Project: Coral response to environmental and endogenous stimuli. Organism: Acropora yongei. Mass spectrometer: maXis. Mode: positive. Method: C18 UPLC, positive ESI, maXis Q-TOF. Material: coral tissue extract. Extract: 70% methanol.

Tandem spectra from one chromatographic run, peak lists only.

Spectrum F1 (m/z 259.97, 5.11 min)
101.95 32
140.96 18
143.95 19
160.92 17
164.96 17
167.40 17
187.92 18
198.92 19
200.92 100
210.92 21
216.93 34
218.93 35
234.94 18
236.95 26

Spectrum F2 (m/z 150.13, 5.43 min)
93.06 5
94.06 7
104.05 4
105.05 7
116.93 7
118.06 4
120.08 11
123.10 4
132.08 4
134.10 56
134.92 4
135.10 100
136.11 13
150.13 19

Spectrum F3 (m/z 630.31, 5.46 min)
48.33 12
66.11 12
208.00 100
210.00 12
405.29 34
406.29 13
406.32 14
407.30 14
427.28 30
428.30 14
469.33 12
502.45 13
522.92 12
612.32 26

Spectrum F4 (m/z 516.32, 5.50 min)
104.11 7
125.00 8
184.07 100
185.08 11
235.17 7
240.10 10
291.86 8
334.14 8
346.96 6
382.36 8
384.82 6
387.84 7
426.94 7
483.24 6

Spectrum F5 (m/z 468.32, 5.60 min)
125.00 12
184.07 100
226.48 12
274.90 11
289.89 12
335.88 14
367.37 16
368.85 17
368.89 12
372.90 13
405.00 13
406.83 12
429.73 11
453.81 13

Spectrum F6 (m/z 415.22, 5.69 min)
119.09 100
135.07 20
167.07 18
194.93 17
206.98 18
251.07 18
253.09 19
281.96 20
298.90 19
323.91 21
340.90 18
354.86 19
372.88 19
405.82 23

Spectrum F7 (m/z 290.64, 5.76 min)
112.99 42
120.52 54
125.00 52
129.52 48
131.01 39
157.54 43
161.54 37
162.95 56
165.02 38
166.54 40
180.95 73
181.02 69
184.07 90
240.10 100

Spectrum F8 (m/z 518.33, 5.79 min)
107.97 14
146.98 14
184.07 100
185.07 21
186.08 16
221.11 16
258.11 16
291.92 12
311.25 31
363.57 17
419.88 12
448.84 16
452.50 18
457.80 15

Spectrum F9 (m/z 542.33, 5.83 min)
104.11 40
106.11 5
125.00 17
146.98 6
166.06 6
184.07 100
185.08 10
253.00 5
258.11 7
312.47 6
455.76 5
481.23 11
524.31 6
542.32 16

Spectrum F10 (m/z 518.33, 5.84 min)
71.37 9
104.11 32
121.10 10
125.00 12
146.98 9
184.07 100
185.08 11
318.86 9
372.80 9
378.94 9
438.81 9
457.24 9
500.31 13
518.33 10

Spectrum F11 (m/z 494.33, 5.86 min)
104.11 23
124.99 18
184.07 100
185.08 25
232.93 18
300.88 22
339.86 18
344.81 22
382.05 19
390.84 18
392.90 17
405.26 56
406.27 23
476.25 21

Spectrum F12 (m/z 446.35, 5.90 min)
162.11 13
200.13 8
236.15 100
238.15 15
268.19 9
274.36 10
301.56 9
311.19 9
333.17 8
388.84 10
422.27 9
428.33 12
430.36 10
446.35 17

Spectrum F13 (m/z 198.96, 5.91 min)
114.09 18
116.93 27
122.95 18
138.95 51
139.95 29
140.96 56
150.95 28
156.96 36
158.97 64
163.97 20
168.96 23
174.97 100
176.98 77
193.01 21

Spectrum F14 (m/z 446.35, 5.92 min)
144.10 10
232.77 11
236.15 100
237.15 9
265.21 9
281.18 9
303.85 11
326.49 10
338.82 9
355.92 8
363.95 9
387.86 10
428.34 26
446.34 16

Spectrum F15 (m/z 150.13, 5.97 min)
46.43 4
51.84 3
81.07 3
93.07 3
118.96 3
120.08 25
121.08 6
122.02 3
133.09 3
134.10 64
135.10 100
136.11 26
148.11 4
150.13 17

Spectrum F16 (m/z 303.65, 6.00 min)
104.11 30
111.52 26
125.00 32
129.52 29
138.53 96
148.53 29
157.54 53
162.95 26
166.06 36
166.54 35
181.03 30
184.08 100
240.10 52
249.08 27

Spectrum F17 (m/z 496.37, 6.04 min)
226.95 7
236.15 100
236.20 8
237.15 17
238.16 11
291.97 8
331.19 7
373.79 8
384.85 7
388.83 8
413.81 7
432.86 7
478.36 12
496.37 53

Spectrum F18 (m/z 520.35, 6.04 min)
104.11 20
166.07 7
184.07 100
185.08 6
225.93 6
337.27 6
338.29 8
416.30 7
431.28 17
432.28 15
443.88 6
473.82 6
503.33 7
520.35 14

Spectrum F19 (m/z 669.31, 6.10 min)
278.76 11
283.02 100
284.02 12
387.29 17
388.30 10
427.28 13
441.74 12
505.20 9
523.20 12
529.78 10
531.26 11
588.78 11
650.24 12
669.28 21

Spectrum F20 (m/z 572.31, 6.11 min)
95.09 11
119.09 8
121.10 14
135.12 9
145.10 8
159.12 6
184.07 100
185.07 9
225.16 7
258.11 11
387.29 65
388.29 34
389.30 7
511.94 8

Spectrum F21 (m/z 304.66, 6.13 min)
104.11 33
105.07 31
125.00 66
129.52 56
138.53 71
154.94 32
157.54 47
166.06 35
184.07 100
210.97 27
212.23 48
240.10 75
261.11 25
304.30 44

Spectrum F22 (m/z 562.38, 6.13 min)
70.60 11
104.11 39
105.11 10
129.07 12
132.10 19
178.11 15
368.89 13
428.26 10
442.49 12
444.82 11
487.79 11
562.30 16
562.37 100
562.55 13

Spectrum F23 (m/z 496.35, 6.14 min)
133.10 22
184.07 100
185.08 28
186.08 22
236.15 49
288.34 19
350.91 21
353.59 21
371.31 19
371.99 21
391.90 20
402.66 18
430.46 21
496.36 24

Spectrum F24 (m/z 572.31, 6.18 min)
104.11 16
121.10 10
131.09 10
147.11 11
155.01 16
163.12 11
175.16 12
182.08 11
184.07 100
187.15 21
244.05 11
304.88 11
387.29 39
570.37 11

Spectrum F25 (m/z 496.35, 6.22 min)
98.98 2
104.11 41
105.11 2
125.00 9
184.07 100
185.07 7
186.08 3
258.11 8
313.27 7
314.29 2
371.86 2
478.33 7
479.33 2
496.34 11

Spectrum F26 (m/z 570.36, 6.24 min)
105.11 32
105.79 18
117.07 22
146.98 24
153.06 24
184.07 100
189.17 23
191.14 22
258.11 23
366.88 19
399.85 22
458.80 19
509.26 35
511.81 19

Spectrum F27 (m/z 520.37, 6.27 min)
104.10 4
146.98 6
162.12 5
184.07 45
185.08 5
236.15 100
237.15 4
417.30 9
418.30 4
433.29 43
434.29 10
435.36 4
504.37 9
520.35 5

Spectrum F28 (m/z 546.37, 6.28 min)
146.98 28
184.07 15
205.20 10
258.10 13
289.92 10
304.21 20
306.20 11
339.29 17
441.30 33
442.30 12
457.29 100
458.30 50
459.29 20
544.35 23

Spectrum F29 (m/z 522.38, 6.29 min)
144.10 10
174.15 3
184.07 27
185.08 3
200.13 2
236.15 100
237.15 14
238.15 4
292.91 3
433.30 11
434.29 4
504.37 13
505.37 6
522.38 35

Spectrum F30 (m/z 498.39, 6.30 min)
104.11 5
113.06 6
135.11 7
182.35 6
214.91 6
236.15 100
237.15 13
309.08 7
313.28 6
314.95 7
426.83 5
427.84 5
480.37 9
498.38 49
